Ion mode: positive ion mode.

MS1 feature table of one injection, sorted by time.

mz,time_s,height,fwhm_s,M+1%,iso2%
528.415,873,9.4e1,13,-,-
451.404,873,5.3e1,4,-,-
574.515,873,5.2e1,14,-,-
540.540,873,4.4e1,5,-,-
622.609,873,4.3e1,9,-,-
245.880,873,3.4e1,8,-,-
489.418,873,3.2e1,4,-,-
455.432,874,4.6e1,6,-,-
394.344,874,4.5e1,8,-,-
379.301,874,3.9e1,11,-,-
392.310,874,3.3e1,5,-,-
536.498,874,7.5e1,7,-,-
479.436,874,6.2e1,7,-,-
449.376,874,3.6e1,10,-,-
610.610,874,3.2e1,8,-,-
542.440,875,6.8e1,7,-,-
491.436,875,6.1e1,15,-,-
487.373,875,5.1e1,4,-,-
421.346,875,4.7e1,14,-,-
509.479,875,3.4e1,4,-,-
440.412,875,1.2e2,18,-,-
620.597,875,4.5e1,3,-,-
427.401,875,3.1e1,5,-,-
144.985,876,5.2e1,6,-,-
512.511,876,4.1e1,9,-,-
519.471,876,3.5e1,3,-,-
424.374,876,1.0e2,18,-,-
572.458,876,7.7e1,4,-,-
498.492,876,5.1e1,15,-,-
563.516,876,5.0e1,4,-,-
527.427,876,4.9e1,15,-,-
553.538,876,4.6e1,8,-,-
412.383,876,4.3e1,6,-,-
401.283,876,3.1e1,3,-,-
658.503,877,8.6e1,7,-,-
465.408,877,8.4e1,19,-,-
548.500,877,8.1e1,5,-,-
538.520,877,8.0e1,7,-,-
524.508,877,7.9e1,6,-,-
540.532,877,7.0e1,4,29,-
586.490,877,6.7e1,6,-,-
571.453,877,5.7e1,16,-,-
544.476,877,5.2e1,7,-,-
463.399,877,4.9e1,17,-,-
632.600,877,4.8e1,19,-,-
535.488,877,3.9e1,5,-,-
636.616,877,3.5e1,5,-,-
433.345,877,3.1e1,5,-,-
186.981,877,9.1e1,15,-,-
580.574,877,5.3e1,4,-,-
593.573,877,3.8e1,13,-,-
716.535,877,3.6e1,3,-,-
585.474,877,3.2e1,4,-,-
522.494,878,8.7e1,9,-,-
566.551,878,8.0e1,9,-,-
538.512,878,7.0e1,3,-,-
512.412,878,6.6e1,5,-,-
604.558,878,5.8e1,8,-,-
554.558,878,5.1e1,6,-,-
454.428,878,1.6e2,11,-,-
475.399,878,4.2e1,3,-,-
579.557,878,4.1e1,4,-,-
460.384,878,4.1e1,5,-,-
514.440,879,5.4e1,4,-,-
521.482,879,5.0e1,9,-,-
437.385,879,4.3e1,3,-,-
433.354,879,3.8e1,10,-,-
626.562,879,3.3e1,4,-,-
454.433,879,1.4e2,4,-,-
552.530,879,8.1e1,8,-,-
658.494,879,7.7e1,3,-,-
510.487,879,7.7e1,5,-,-
592.563,879,6.8e1,7,-,-
654.319,879,5.5e1,8,-,-
434.364,879,4.7e1,12,-,-
542.441,880,8.4e1,8,-,-
465.419,880,8.2e1,9,-,-
552.535,880,7.2e1,15,54,-
366.315,880,6.2e1,15,-,-
284.910,880,5.4e1,5,-,-
642.583,880,3.3e1,8,-,-
496.454,881,1.2e2,4,-,-
522.485,881,8.4e1,2,-,-
638.293,881,7.4e1,7,-,-
634.618,881,4.9e1,5,-,-
425.377,881,4.6e1,5,-,-
335.271,881,4.6e1,6,-,-
144.982,881,3.7e1,5,-,-
449.384,881,3.6e1,5,-,-
646.603,881,3.5e1,4,-,-
440.416,881,1.1e2,6,-,-
256.264,881,7.5e1,10,-,-
396.341,881,6.1e1,11,-,-
618.573,881,5.9e1,4,-,-
577.535,881,5.5e1,12,-,-
604.567,881,5.4e1,24,-,-
565.544,881,4.9e1,7,-,-
486.404,881,3.6e1,3,-,-
610.593,881,3.2e1,3,-,-
447.354,881,3.1e1,5,-,-
